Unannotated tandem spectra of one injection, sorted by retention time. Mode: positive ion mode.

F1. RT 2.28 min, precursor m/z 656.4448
[87.045,7]
[133.085,25]
[145.064,8]
[147.081,6]
[207.127,7]
[233.193,17]
[247.204,7]
[257.027,100]
[269.198,22]
[319.232,4]
[383.285,18]
[388.257,4]
[444.313,5]
[459.269,10]
[507.348,5]
[527.171,50]
[576.403,25]
[639.322,17]
[639.439,52]

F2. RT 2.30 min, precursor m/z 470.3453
[57.073,2]
[103.041,5]
[227.129,9]
[267.124,7]
[271.151,9]
[285.134,61]
[323.181,5]
[341.202,12]
[379.237,6]
[379.252,6]
[379.277,7]
[435.311,13]
[470.350,100]

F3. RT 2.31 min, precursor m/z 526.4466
[88.083,3]
[88.112,53]
[89.058,2]
[100.112,2]
[184.074,10]
[185.077,5]
[185.089,3]
[186.075,7]
[198.085,7]
[199.105,4]
[200.092,5]
[327.211,13]
[508.367,13]
[526.441,100]

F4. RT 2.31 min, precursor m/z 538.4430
[57.074,1]
[83.087,2]
[100.112,16]
[538.444,100]

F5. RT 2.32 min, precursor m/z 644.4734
[95.084,4]
[113.097,12]
[459.275,1]
[515.355,29]
[644.473,100]

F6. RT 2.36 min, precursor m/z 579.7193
[87.046,2]
[89.056,4]
[90.064,3]
[100.113,15]
[101.113,16]
[124.082,2]
[133.086,8]
[147.080,1]
[165.093,2]
[177.116,3]
[191.107,3]
[277.213,8]
[278.214,9]
[432.281,2]
[450.259,2]
[561.320,2]
[562.396,13]
[562.422,4]
[574.047,29]
[574.383,2]
[579.721,100]

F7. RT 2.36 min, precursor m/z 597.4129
[57.073,3]
[89.062,7]
[133.083,2]
[147.079,2]
[177.114,4]
[215.102,2]
[239.109,4]
[327.162,2]
[395.270,5]
[431.290,4]
[457.299,3]
[468.266,6]
[477.319,3]
[532.832,5]
[537.159,3]
[580.411,3]
[588.904,44]
[597.414,100]

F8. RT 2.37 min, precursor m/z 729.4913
[87.046,2]
[89.060,2]
[133.084,6]
[147.081,1]
[165.094,2]
[177.115,3]
[239.155,3]
[256.169,1]
[275.208,2]
[277.217,6]
[278.211,1]
[319.227,2]
[471.325,2]
[503.316,2]
[504.322,2]
[565.370,3]
[647.427,4]
[647.462,1]
[664.448,5]
[664.465,4]
[664.492,3]
[691.464,2]
[697.440,2]
[702.969,1]
[708.490,2]
[708.519,1]
[729.491,100]

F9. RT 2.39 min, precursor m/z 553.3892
[133.090,3]
[257.125,5]
[477.252,3]
[536.361,14]
[536.387,7]
[544.881,53]
[553.391,100]

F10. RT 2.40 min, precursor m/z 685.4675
[89.061,2]
[133.083,3]
[177.115,1]
[221.137,1]
[233.194,3]
[247.200,5]
[257.183,3]
[277.205,1]
[277.217,5]
[299.189,2]
[309.207,2]
[315.183,2]
[319.228,3]
[345.245,2]
[433.303,1]
[444.327,3]
[459.274,4]
[477.319,1]
[515.350,3]
[521.338,2]
[539.341,4]
[544.193,2]
[576.416,2]
[609.410,2]
[620.448,2]
[638.380,2]
[664.457,5]
[685.463,100]

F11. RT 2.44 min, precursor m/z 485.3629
[57.080,3]
[133.083,17]
[177.117,29]
[272.158,18]
[485.363,100]

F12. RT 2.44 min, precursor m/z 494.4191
[100.112,15]
[433.268,2]
[494.419,100]

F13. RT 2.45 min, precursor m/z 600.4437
[95.088,2]
[113.096,15]
[133.087,4]
[359.204,2]
[415.249,5]
[471.333,36]
[488.370,2]
[600.452,100]

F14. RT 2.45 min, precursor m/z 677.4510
[87.047,2]
[121.068,7]
[133.080,6]
[165.092,7]
[177.111,3]
[209.120,4]
[233.188,8]
[277.213,4]
[289.245,1]
[547.342,5]
[548.349,8]
[603.396,3]
[604.404,5]
[604.414,8]
[617.183,30]
[620.429,5]
[659.486,2]
[660.471,21]
[660.496,9]
[677.444,100]

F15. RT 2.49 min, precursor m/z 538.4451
[55.056,1]
[83.087,2]
[100.113,15]
[538.446,100]

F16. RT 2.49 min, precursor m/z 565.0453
[73.029,5]
[87.047,5]
[89.054,3]
[133.087,10]
[233.186,8]
[259.211,4]
[277.213,14]
[565.046,100]

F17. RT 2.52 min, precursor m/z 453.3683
[59.064,13]
[89.059,4]
[90.068,3]
[133.082,5]
[133.087,9]
[239.148,85]
[240.151,61]
[436.373,72]
[453.374,100]

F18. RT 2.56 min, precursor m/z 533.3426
[89.062,4]
[119.084,21]
[120.084,4]
[133.063,4]
[133.089,5]
[165.095,4]
[233.186,5]
[234.194,8]
[237.163,5]
[277.211,9]
[321.238,6]
[398.196,7]
[404.232,22]
[404.263,3]
[515.348,6]
[516.361,100]
[533.341,84]

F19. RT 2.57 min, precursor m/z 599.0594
[57.067,5]
[121.065,15]
[133.088,12]
[165.082,11]
[177.116,21]
[233.183,7]
[277.135,11]
[277.211,4]
[277.223,7]
[478.347,15]
[506.343,5]
[566.396,32]
[581.390,11]
[599.058,100]

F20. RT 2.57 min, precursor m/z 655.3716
[337.022,3]
[525.177,4]
[526.181,11]
[581.242,9]
[582.245,44]
[637.305,5]
[638.308,100]

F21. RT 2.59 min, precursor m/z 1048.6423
[227.127,21]
[283.189,7]
[339.253,10]
[412.341,100]
[637.305,17]
[736.415,4]
[1048.643,43]

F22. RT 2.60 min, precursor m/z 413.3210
[57.073,7]
[121.065,37]
[122.069,9]
[133.086,4]
[165.095,26]
[166.096,12]
[227.128,100]
[228.131,88]
[283.194,48]
[284.192,29]
[284.203,5]
[340.254,74]
[396.308,19]

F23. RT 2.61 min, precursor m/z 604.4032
[133.082,6]
[149.087,3]
[165.091,3]
[265.166,2]
[277.214,7]
[321.250,1]
[348.290,7]
[383.295,3]
[403.227,1]
[404.230,2]
[405.231,4]
[474.309,8]
[474.327,1]
[475.233,1]
[475.307,13]
[517.363,5]
[529.349,4]
[530.815,4]
[586.429,7]
[586.884,2]
[587.454,20]
[604.412,100]

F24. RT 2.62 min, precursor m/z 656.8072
[526.182,4]
[527.188,8]
[581.251,3]
[582.249,8]
[583.248,42]
[637.304,6]
[639.311,100]
[640.319,4]

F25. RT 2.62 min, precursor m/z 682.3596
[337.026,1]
[359.207,1]
[525.185,6]
[581.242,11]
[581.263,1]
[637.274,3]
[637.303,15]
[664.445,2]
[682.363,100]

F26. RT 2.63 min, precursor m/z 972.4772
[525.179,4]
[581.242,19]
[637.305,100]
[638.306,5]
[654.330,23]
[972.483,12]

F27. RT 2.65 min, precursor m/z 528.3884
[73.033,1]
[89.059,1]
[121.063,3]
[133.088,2]
[165.090,3]
[177.117,2]
[209.116,2]
[221.151,1]
[227.126,1]
[265.174,1]
[277.220,1]
[315.180,24]
[333.283,1]
[343.173,5]
[370.073,1]
[371.244,10]
[371.278,1]
[427.310,8]
[455.294,1]
[528.391,100]

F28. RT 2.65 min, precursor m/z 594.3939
[57.071,1]
[165.087,4]
[177.108,4]
[277.199,8]
[321.249,10]
[341.311,13]
[577.328,10]
[594.390,100]

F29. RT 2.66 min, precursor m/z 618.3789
[88.080,3]
[88.113,18]
[119.087,5]
[133.085,4]
[175.108,2]
[219.106,1]
[233.188,4]
[247.204,14]
[279.129,1]
[355.218,1]
[433.359,1]
[477.361,1]
[531.279,31]
[531.293,7]
[553.365,14]
[601.420,2]
[609.901,8]
[618.381,100]

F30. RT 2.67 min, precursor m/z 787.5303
[89.059,61]
[133.085,45]
[147.082,31]
[165.091,33]
[175.098,68]
[177.113,57]
[233.191,98]
[277.209,100]
[278.219,29]
[367.194,49]
[581.239,21]
[637.308,22]
[659.281,88]

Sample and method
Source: Rattus norvegicus
Strain: low capacity runner (LCR)
Material: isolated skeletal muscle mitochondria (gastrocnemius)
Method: positive mode
Treatment: 10 minutes exercise
Project: Metabolomics Workbench ST000671 - GNPS - LCR/HCR rat mitochondrial study
